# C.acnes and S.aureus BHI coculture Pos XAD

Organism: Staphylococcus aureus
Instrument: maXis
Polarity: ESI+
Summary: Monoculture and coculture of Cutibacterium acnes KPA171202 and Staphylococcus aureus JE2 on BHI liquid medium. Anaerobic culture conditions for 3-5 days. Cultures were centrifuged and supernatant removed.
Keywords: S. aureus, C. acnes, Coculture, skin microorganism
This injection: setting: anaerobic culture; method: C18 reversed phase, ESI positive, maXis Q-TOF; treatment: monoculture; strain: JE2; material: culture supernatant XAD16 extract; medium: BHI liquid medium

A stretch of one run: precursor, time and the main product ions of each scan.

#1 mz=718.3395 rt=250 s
(110.073, 14)
(116.072, 5)
(245.077, 9)
(253.130, 9)
(457.156, 11)
(586.198, 9)
(646.811, 5)
(660.809, 16)
(661.310, 11)
(718.340, 100)

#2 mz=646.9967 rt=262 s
(226.119, 22)
(230.113, 100)
(266.125, 16)
(323.171, 20)
(331.161, 28)
(419.718, 16)
(428.214, 67)
(429.216, 17)
(468.246, 16)
(644.304, 16)

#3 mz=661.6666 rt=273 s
(120.083, 11)
(147.077, 8)
(244.129, 61)
(245.121, 15)
(269.107, 12)
(341.181, 100)
(342.184, 18)
(357.212, 8)
(395.229, 8)
(461.239, 18)

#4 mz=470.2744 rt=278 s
(127.088, 8)
(155.082, 14)
(172.111, 8)
(183.150, 8)
(228.102, 14)
(229.155, 100)
(230.158, 12)
(245.128, 24)
(410.250, 14)
(467.273, 8)

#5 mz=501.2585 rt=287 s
(155.082, 15)
(183.150, 16)
(213.088, 23)
(230.114, 100)
(231.117, 10)
(233.129, 10)
(252.135, 10)
(261.123, 12)
(337.222, 22)
(365.217, 12)

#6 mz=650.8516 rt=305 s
(173.129, 10)
(201.124, 25)
(213.088, 9)
(230.114, 100)
(231.117, 12)
(300.191, 25)
(337.223, 20)
(365.218, 17)
(594.325, 13)
(609.339, 10)

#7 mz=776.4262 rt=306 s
(230.115, 11)
(245.114, 100)
(246.116, 12)
(331.161, 10)
(583.323, 26)
(584.327, 9)
(626.352, 10)
(707.409, 15)
(725.418, 32)
(726.421, 13)

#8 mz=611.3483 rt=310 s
(169.135, 7)
(197.129, 16)
(245.113, 100)
(246.117, 12)
(296.197, 19)
(342.180, 11)
(395.265, 10)
(455.264, 11)
(583.323, 18)
(584.326, 6)

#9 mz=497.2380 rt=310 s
(116.072, 100)
(136.077, 51)
(185.056, 16)
(230.077, 38)
(233.129, 43)
(243.150, 19)
(247.104, 24)
(261.123, 22)
(341.108, 14)
(358.134, 60)

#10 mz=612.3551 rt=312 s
(171.150, 41)
(199.108, 23)
(199.144, 82)
(227.103, 44)
(245.114, 100)
(342.181, 28)
(344.181, 83)
(455.265, 30)
(583.324, 63)
(584.327, 25)

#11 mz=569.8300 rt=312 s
(171.148, 38)
(185.164, 24)
(199.108, 31)
(213.160, 38)
(227.103, 49)
(229.154, 39)
(245.114, 100)
(342.182, 40)
(358.197, 34)
(455.265, 47)

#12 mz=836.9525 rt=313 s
(227.103, 12)
(230.114, 47)
(331.160, 30)
(344.181, 100)
(345.185, 17)
(583.324, 21)
(626.351, 15)
(707.407, 21)
(725.419, 47)
(726.424, 19)

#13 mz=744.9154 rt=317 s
(169.134, 40)
(229.155, 100)
(230.158, 14)
(338.135, 32)
(409.207, 38)
(437.202, 71)
(438.205, 16)
(550.286, 25)
(624.878, 14)
(625.378, 12)

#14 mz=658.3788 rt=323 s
(229.156, 11)
(245.113, 100)
(246.118, 9)
(332.144, 34)
(342.180, 17)
(455.265, 16)
(472.291, 8)
(583.324, 30)
(584.324, 12)
(655.389, 7)

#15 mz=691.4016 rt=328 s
(215.139, 100)
(227.103, 35)
(272.160, 61)
(280.166, 21)
(344.181, 71)
(393.249, 34)
(421.244, 32)
(455.263, 21)
(478.266, 64)
(583.324, 54)

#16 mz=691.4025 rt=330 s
(215.139, 100)
(227.103, 30)
(272.160, 57)
(344.181, 64)
(385.244, 20)
(393.248, 29)
(421.243, 34)
(478.266, 51)
(583.323, 52)
(584.327, 20)

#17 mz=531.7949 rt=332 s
(169.134, 20)
(183.114, 17)
(197.129, 16)
(215.140, 100)
(216.141, 10)
(229.155, 18)
(272.160, 25)
(275.174, 8)
(308.198, 8)
(409.244, 11)

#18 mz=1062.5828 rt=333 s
(215.140, 23)
(308.196, 19)
(409.243, 25)
(519.290, 22)
(537.303, 31)
(638.352, 100)
(639.352, 34)
(848.451, 37)
(852.482, 99)
(853.489, 41)

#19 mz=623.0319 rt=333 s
(393.970, 19)
(413.977, 13)
(415.974, 12)
(455.986, 20)
(475.993, 20)
(477.989, 38)
(540.006, 93)
(541.007, 12)
(558.018, 31)
(623.031, 100)

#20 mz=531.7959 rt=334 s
(169.134, 11)
(183.113, 17)
(215.139, 100)
(216.141, 11)
(229.155, 29)
(275.174, 10)
(308.197, 9)
(391.234, 7)
(409.244, 10)
(426.267, 7)

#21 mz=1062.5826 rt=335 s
(215.140, 27)
(308.196, 17)
(409.244, 27)
(519.293, 22)
(537.303, 28)
(638.349, 99)
(639.352, 42)
(848.450, 41)
(852.483, 100)
(853.482, 46)

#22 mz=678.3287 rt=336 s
(199.072, 23)
(212.103, 19)
(229.154, 100)
(230.158, 12)
(244.129, 13)
(245.129, 8)
(270.109, 11)
(440.248, 24)
(534.218, 24)
(647.304, 11)

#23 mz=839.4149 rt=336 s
(155.083, 12)
(245.114, 26)
(284.123, 100)
(285.128, 17)
(369.212, 28)
(397.207, 74)
(398.210, 16)
(496.278, 30)
(643.330, 68)
(644.331, 23)

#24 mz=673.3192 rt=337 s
(130.052, 3)
(147.077, 18)
(226.119, 3)
(227.102, 8)
(229.154, 3)
(244.129, 100)
(245.132, 12)
(267.133, 27)
(268.136, 4)

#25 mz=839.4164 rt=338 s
(229.154, 19)
(245.114, 26)
(284.124, 100)
(369.211, 30)
(397.209, 82)
(398.210, 17)
(496.274, 27)
(583.325, 14)
(643.328, 69)
(644.332, 21)

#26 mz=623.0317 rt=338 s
(331.955, 12)
(393.971, 18)
(413.976, 12)
(415.970, 14)
(455.986, 20)
(475.993, 17)
(477.989, 39)
(540.005, 99)
(558.015, 30)
(623.032, 100)

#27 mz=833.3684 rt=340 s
(136.077, 11)
(185.092, 10)
(260.124, 100)
(261.126, 13)
(340.149, 31)
(383.192, 18)
(411.187, 46)
(412.190, 11)
(423.185, 6)
(574.246, 9)

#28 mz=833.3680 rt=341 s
(136.077, 11)
(185.094, 12)
(225.124, 7)
(260.124, 100)
(261.125, 13)
(340.149, 33)
(383.191, 17)
(411.187, 50)
(412.190, 10)
(574.251, 7)

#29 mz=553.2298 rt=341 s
(120.083, 18)
(166.086, 32)
(181.098, 10)
(183.150, 24)
(209.093, 10)
(229.155, 100)
(230.158, 26)
(231.112, 25)
(277.116, 17)
(551.340, 11)

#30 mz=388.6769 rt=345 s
(136.077, 70)
(185.092, 10)
(187.072, 8)
(197.129, 90)
(198.132, 8)
(203.103, 100)
(204.106, 10)
(225.123, 44)
(340.150, 59)
(341.153, 9)

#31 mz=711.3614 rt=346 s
(226.118, 10)
(229.154, 10)
(323.171, 18)
(331.160, 21)
(419.229, 9)
(428.213, 100)
(429.217, 22)
(599.319, 10)
(673.339, 15)
(698.388, 16)

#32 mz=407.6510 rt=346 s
(148.076, 15)
(197.129, 100)
(204.138, 43)
(225.124, 15)
(238.081, 15)
(247.084, 13)
(293.146, 21)
(342.128, 19)
(364.131, 27)
(407.652, 23)

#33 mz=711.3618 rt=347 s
(229.154, 20)
(278.149, 10)
(323.172, 21)
(331.161, 24)
(419.229, 10)
(428.213, 100)
(429.218, 23)
(599.318, 15)
(673.337, 19)
(698.389, 18)

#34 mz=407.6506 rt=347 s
(136.075, 13)
(197.128, 100)
(198.130, 14)
(247.089, 20)
(247.141, 11)
(293.148, 19)
(295.073, 20)
(316.124, 12)
(358.074, 14)
(364.136, 34)

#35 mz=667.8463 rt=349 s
(120.083, 6)
(209.092, 6)
(229.155, 6)
(244.130, 52)
(245.132, 10)
(278.150, 8)
(341.181, 100)
(342.185, 17)
(526.268, 8)
(599.318, 11)

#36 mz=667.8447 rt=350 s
(120.083, 7)
(244.130, 65)
(245.133, 9)
(278.149, 8)
(341.181, 100)
(342.185, 18)
(391.236, 6)
(526.264, 8)
(599.317, 9)
(617.333, 7)

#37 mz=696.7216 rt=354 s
(201.123, 13)
(217.121, 22)
(229.155, 13)
(245.114, 100)
(246.119, 11)
(267.135, 16)
(342.177, 12)
(380.217, 12)
(583.324, 27)
(638.349, 11)

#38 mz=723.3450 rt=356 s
(212.104, 25)
(229.154, 100)
(230.157, 11)
(280.200, 8)
(289.103, 14)
(360.139, 16)
(439.292, 22)
(440.250, 34)
(534.219, 23)
(647.303, 8)

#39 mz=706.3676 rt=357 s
(213.088, 10)
(230.114, 100)
(231.117, 10)
(337.222, 20)
(365.219, 23)
(383.229, 26)
(411.222, 41)
(574.287, 10)
(594.323, 17)
(609.342, 17)

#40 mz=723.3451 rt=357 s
(212.103, 24)
(229.155, 100)
(230.157, 11)
(289.104, 21)
(360.139, 13)
(439.289, 14)
(440.249, 37)
(441.253, 8)
(534.220, 17)
(720.360, 7)

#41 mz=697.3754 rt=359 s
(183.148, 15)
(211.142, 21)
(217.119, 81)
(229.156, 45)
(245.114, 35)
(267.133, 100)
(268.137, 18)
(318.168, 18)
(352.224, 13)
(380.219, 26)

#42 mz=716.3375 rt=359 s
(212.104, 15)
(217.120, 18)
(229.154, 100)
(230.113, 17)
(244.134, 9)
(275.086, 25)
(346.128, 16)
(440.248, 20)
(481.263, 11)
(534.216, 16)

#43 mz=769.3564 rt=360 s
(120.084, 4)
(213.122, 4)
(229.155, 19)
(230.112, 6)
(245.115, 4)
(534.216, 4)
(626.297, 5)
(672.301, 11)
(673.302, 5)
(769.352, 100)

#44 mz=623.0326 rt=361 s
(393.971, 22)
(413.975, 11)
(415.972, 14)
(455.985, 19)
(475.994, 23)
(477.990, 40)
(540.005, 95)
(541.009, 13)
(558.015, 33)
(623.031, 100)

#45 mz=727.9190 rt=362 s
(147.079, 12)
(169.133, 16)
(215.141, 11)
(227.105, 12)
(229.155, 35)
(230.112, 14)
(244.129, 100)
(245.130, 12)
(437.202, 19)
(550.286, 12)

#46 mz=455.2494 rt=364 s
(120.079, 12)
(153.104, 42)
(169.136, 26)
(173.091, 11)
(197.131, 17)
(199.110, 11)
(211.107, 28)
(213.126, 14)
(215.138, 100)
(298.175, 26)

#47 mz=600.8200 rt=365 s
(183.150, 20)
(211.144, 22)
(217.133, 20)
(229.154, 75)
(247.119, 25)
(275.112, 26)
(286.176, 21)
(383.227, 100)
(384.231, 20)
(411.222, 30)

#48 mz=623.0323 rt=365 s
(331.953, 14)
(393.971, 21)
(413.977, 14)
(455.985, 17)
(475.993, 21)
(477.989, 38)
(540.005, 100)
(541.008, 12)
(558.017, 37)
(623.032, 98)

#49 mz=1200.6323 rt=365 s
(229.154, 11)
(383.227, 100)
(384.231, 24)
(399.201, 9)
(411.222, 15)
(574.288, 19)
(627.349, 65)
(628.354, 21)
(790.414, 13)
(791.416, 7)

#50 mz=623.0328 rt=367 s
(393.971, 21)
(413.977, 16)
(415.973, 14)
(455.987, 17)
(475.993, 23)
(477.987, 38)
(540.007, 97)
(541.008, 14)
(558.017, 31)
(623.032, 100)

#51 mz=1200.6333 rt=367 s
(229.154, 13)
(383.228, 100)
(384.231, 20)
(399.200, 9)
(411.225, 25)
(574.287, 22)
(627.350, 56)
(628.355, 18)
(629.355, 8)
(790.419, 14)

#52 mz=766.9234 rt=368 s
(227.102, 30)
(344.181, 95)
(381.211, 25)
(409.208, 71)
(480.284, 23)
(508.277, 100)
(509.280, 28)
(583.325, 66)
(584.325, 29)
(607.346, 34)

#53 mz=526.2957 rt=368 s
(120.082, 11)
(197.166, 27)
(225.159, 18)
(245.114, 100)
(246.118, 11)
(342.181, 33)
(358.213, 8)
(427.266, 12)
(455.263, 28)
(472.292, 13)

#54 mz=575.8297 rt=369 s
(197.166, 76)
(199.109, 55)
(215.139, 96)
(222.123, 43)
(227.104, 100)
(245.129, 39)
(326.207, 88)
(342.179, 73)
(344.180, 86)
(455.266, 54)

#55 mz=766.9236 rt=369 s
(227.103, 34)
(344.181, 100)
(381.212, 29)
(409.207, 82)
(480.280, 21)
(508.276, 86)
(509.278, 27)
(583.323, 64)
(584.328, 23)
(607.345, 36)

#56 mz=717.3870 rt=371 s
(169.135, 12)
(245.114, 100)
(246.116, 14)
(310.140, 12)
(381.212, 20)
(409.208, 39)
(508.276, 43)
(583.322, 38)
(584.326, 14)
(607.345, 13)

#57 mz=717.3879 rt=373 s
(169.134, 12)
(245.113, 100)
(246.118, 12)
(381.212, 17)
(409.208, 44)
(455.264, 12)
(508.275, 45)
(583.323, 38)
(584.327, 16)
(607.346, 13)

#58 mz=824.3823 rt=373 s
(212.104, 19)
(229.155, 100)
(230.159, 13)
(440.249, 59)
(473.166, 16)
(491.179, 49)
(492.180, 13)
(534.220, 23)
(562.214, 31)
(647.304, 18)

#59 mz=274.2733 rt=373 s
(102.094, 2)
(106.088, 5)
(129.067, 2)
(184.076, 5)
(202.089, 2)
(230.249, 5)
(256.263, 22)
(257.094, 2)
(257.263, 4)
(274.273, 100)

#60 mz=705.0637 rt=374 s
(226.155, 23)
(229.155, 21)
(230.112, 13)
(244.129, 32)
(245.112, 100)
(254.148, 18)
(342.183, 17)
(411.186, 14)
(583.324, 23)
(584.328, 13)

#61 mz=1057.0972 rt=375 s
(245.112, 100)
(246.117, 12)
(373.172, 8)
(583.324, 30)
(584.327, 13)
(682.389, 5)
(827.430, 32)
(828.439, 17)
(829.443, 7)
(1032.610, 6)

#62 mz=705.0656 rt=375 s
(226.154, 23)
(229.155, 46)
(230.113, 9)
(244.128, 15)
(245.113, 100)
(342.182, 13)
(440.243, 13)
(455.266, 11)
(534.224, 11)
(583.321, 24)

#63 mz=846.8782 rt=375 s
(217.082, 40)
(229.153, 58)
(230.113, 34)
(234.108, 62)
(245.113, 60)
(454.193, 46)
(473.279, 38)
(670.341, 100)
(671.336, 43)
(757.367, 35)

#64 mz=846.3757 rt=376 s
(217.086, 46)
(229.155, 49)
(230.112, 43)
(234.108, 60)
(245.113, 47)
(452.185, 33)
(454.196, 32)
(595.272, 39)
(670.345, 100)
(693.250, 32)

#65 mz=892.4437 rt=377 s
(205.099, 38)
(222.124, 100)
(223.123, 23)
(229.157, 23)
(250.119, 60)
(284.123, 45)
(397.214, 29)
(496.276, 33)
(643.327, 67)
(644.336, 29)

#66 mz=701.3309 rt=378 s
(212.101, 15)
(229.155, 100)
(230.113, 12)
(230.157, 12)
(245.077, 24)
(245.115, 20)
(288.117, 13)
(316.113, 30)
(440.249, 25)
(534.220, 18)

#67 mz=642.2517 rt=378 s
(147.077, 13)
(167.082, 85)
(168.086, 10)
(195.077, 100)
(196.080, 11)
(215.143, 10)
(229.160, 10)
(245.080, 11)
(262.102, 18)
(353.160, 15)

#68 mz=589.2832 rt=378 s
(173.058, 61)
(189.124, 45)
(229.122, 23)
(229.161, 31)
(240.134, 67)
(258.143, 41)
(263.138, 59)
(286.141, 28)
(304.151, 100)
(360.187, 36)

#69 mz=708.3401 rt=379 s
(212.100, 26)
(229.155, 100)
(230.157, 16)
(241.082, 39)
(245.113, 25)
(259.095, 22)
(330.129, 16)
(428.211, 17)
(440.248, 26)
(534.222, 26)

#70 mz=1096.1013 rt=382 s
(245.113, 10)
(344.180, 100)
(345.183, 23)
(472.231, 10)
(583.325, 18)
(638.350, 10)
(926.498, 27)
(927.501, 11)
(948.485, 13)
(1032.606, 10)

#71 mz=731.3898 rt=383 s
(229.155, 38)
(245.113, 100)
(246.115, 15)
(338.133, 19)
(344.183, 14)
(437.203, 29)
(455.263, 18)
(536.272, 36)
(583.321, 51)
(584.323, 17)

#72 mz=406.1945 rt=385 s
(120.081, 2)
(210.076, 4)
(237.122, 8)
(306.139, 2)
(307.126, 100)
(308.129, 14)
(406.194, 56)

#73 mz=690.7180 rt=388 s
(215.139, 13)
(229.153, 42)
(244.130, 13)
(245.113, 100)
(308.197, 13)
(342.185, 13)
(406.197, 13)
(455.264, 13)
(583.321, 32)
(638.348, 16)

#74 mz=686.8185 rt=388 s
(167.085, 13)
(212.102, 22)
(215.138, 16)
(229.154, 100)
(230.157, 14)
(244.127, 16)
(245.114, 39)
(440.249, 30)
(453.161, 15)
(583.321, 13)

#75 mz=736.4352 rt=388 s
(120.083, 4)
(183.148, 4)
(212.105, 5)
(215.138, 5)
(229.155, 10)
(244.130, 11)
(245.115, 8)
(307.123, 10)
(406.194, 100)
(407.197, 17)

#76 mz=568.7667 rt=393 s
(141.104, 18)
(186.125, 100)
(201.121, 35)
(229.155, 21)
(231.097, 27)
(284.124, 61)
(312.150, 31)
(369.213, 17)
(397.208, 28)
(496.276, 23)

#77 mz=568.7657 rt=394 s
(141.103, 20)
(155.082, 19)
(186.124, 100)
(201.125, 40)
(214.118, 23)
(229.154, 27)
(284.125, 65)
(312.156, 29)
(397.208, 35)
(496.275, 18)

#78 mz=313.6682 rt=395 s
(116.073, 16)
(154.034, 6)
(156.105, 12)
(178.064, 9)
(206.056, 37)
(207.058, 6)
(231.087, 6)
(273.133, 100)
(274.133, 27)
(301.126, 23)

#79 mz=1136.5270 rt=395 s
(397.202, 41)
(496.280, 29)
(497.239, 22)
(610.323, 25)
(709.389, 40)
(825.435, 69)
(826.437, 28)
(923.415, 87)
(924.419, 62)
(1136.521, 100)

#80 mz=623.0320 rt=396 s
(273.135, 19)
(301.129, 13)
(393.970, 18)
(413.977, 14)
(455.986, 17)
(475.994, 19)
(477.988, 35)
(540.006, 92)
(558.018, 31)
(623.031, 100)

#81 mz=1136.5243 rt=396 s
(397.206, 72)
(496.276, 41)
(610.320, 36)
(625.314, 24)
(709.386, 32)
(825.435, 82)
(826.442, 38)
(923.412, 91)
(924.419, 51)
(1136.525, 100)

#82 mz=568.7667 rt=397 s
(155.083, 10)
(169.098, 13)
(186.124, 100)
(201.123, 34)
(214.119, 18)
(284.123, 62)
(312.154, 27)
(369.214, 16)
(397.206, 37)
(496.275, 14)

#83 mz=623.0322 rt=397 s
(273.135, 15)
(393.971, 21)
(413.975, 12)
(415.975, 13)
(455.986, 17)
(475.994, 20)
(477.987, 34)
(540.005, 83)
(558.017, 26)
(623.032, 100)

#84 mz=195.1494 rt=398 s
(98.063, 6)
(107.052, 16)
(124.104, 6)
(125.110, 6)
(135.045, 9)
(137.073, 100)
(151.087, 9)
(154.075, 15)
(180.125, 39)
(195.148, 56)

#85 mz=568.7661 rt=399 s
(155.082, 11)
(169.098, 13)
(186.124, 100)
(201.123, 35)
(214.119, 20)
(284.124, 61)
(312.155, 28)
(369.212, 18)
(397.207, 39)
(496.273, 13)

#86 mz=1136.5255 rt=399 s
(397.208, 32)
(496.277, 31)
(610.319, 23)
(709.388, 24)
(825.435, 55)
(826.443, 24)
(923.412, 92)
(924.416, 49)
(1038.552, 23)
(1136.526, 100)

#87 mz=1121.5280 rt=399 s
(229.152, 7)
(365.215, 13)
(366.220, 5)
(583.325, 7)
(594.324, 16)
(595.327, 9)
(781.446, 7)
(1104.524, 6)
(1105.504, 5)
(1121.528, 100)

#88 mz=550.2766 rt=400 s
(133.063, 10)
(155.083, 13)
(183.149, 31)
(213.088, 15)
(229.153, 19)
(230.113, 100)
(252.135, 25)
(337.220, 34)
(359.163, 27)
(365.222, 16)

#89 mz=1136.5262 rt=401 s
(284.125, 26)
(397.208, 40)
(496.278, 26)
(610.318, 31)
(709.388, 29)
(825.437, 56)
(826.434, 31)
(923.410, 98)
(924.415, 47)
(1136.524, 100)

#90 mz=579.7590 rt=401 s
(127.088, 9)
(141.103, 12)
(169.097, 13)
(186.123, 100)
(187.126, 12)
(214.119, 26)
(245.112, 9)
(284.124, 18)
(312.158, 8)
(397.206, 14)

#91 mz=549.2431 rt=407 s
(133.083, 16)
(229.153, 100)
(230.117, 13)
(241.083, 46)
(244.094, 35)
(244.132, 27)
(258.111, 15)
(355.126, 13)
(369.140, 17)
(501.192, 19)

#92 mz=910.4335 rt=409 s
(229.155, 4)
(230.110, 3)
(245.112, 2)
(383.225, 4)
(384.232, 4)
(405.210, 3)
(649.328, 2)
(797.354, 8)
(798.347, 4)
(910.434, 100)

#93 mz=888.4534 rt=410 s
(155.083, 9)
(229.155, 46)
(230.158, 7)
(270.145, 5)
(286.175, 13)
(359.160, 27)
(360.164, 7)
(383.228, 100)
(384.232, 20)
(506.224, 5)

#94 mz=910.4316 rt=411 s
(215.142, 3)
(229.155, 3)
(230.113, 2)
(331.160, 2)
(344.177, 2)
(383.227, 4)
(649.332, 3)
(797.350, 12)
(798.343, 5)
(910.433, 100)

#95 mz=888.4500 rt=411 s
(155.079, 7)
(229.155, 64)
(230.115, 6)
(230.155, 6)
(286.176, 20)
(337.215, 7)
(344.186, 12)
(359.160, 28)
(383.227, 100)
(384.230, 26)

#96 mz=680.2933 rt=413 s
(133.085, 14)
(229.153, 20)
(230.112, 51)
(244.130, 12)
(353.230, 15)
(408.188, 12)
(511.214, 19)
(551.251, 33)
(622.034, 45)
(680.289, 100)

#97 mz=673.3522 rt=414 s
(266.108, 3)
(402.234, 5)
(448.242, 3)
(462.231, 9)
(545.295, 26)
(546.296, 6)
(628.331, 15)
(629.336, 5)
(656.328, 6)
(673.351, 100)

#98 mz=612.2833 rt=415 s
(133.089, 27)
(177.115, 45)
(186.123, 64)
(214.120, 30)
(280.145, 100)
(281.148, 25)
(284.124, 43)
(288.156, 25)
(308.134, 28)
(397.209, 32)

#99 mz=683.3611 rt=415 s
(213.087, 8)
(229.156, 5)
(230.113, 100)
(231.116, 10)
(244.135, 3)
(327.191, 6)
(355.184, 13)
(356.187, 3)
(622.031, 10)
(680.283, 3)

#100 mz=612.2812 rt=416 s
(133.089, 26)
(186.126, 100)
(214.113, 18)
(229.123, 19)
(244.131, 16)
(280.145, 90)
(281.150, 29)
(284.121, 30)
(288.152, 19)
(308.137, 29)
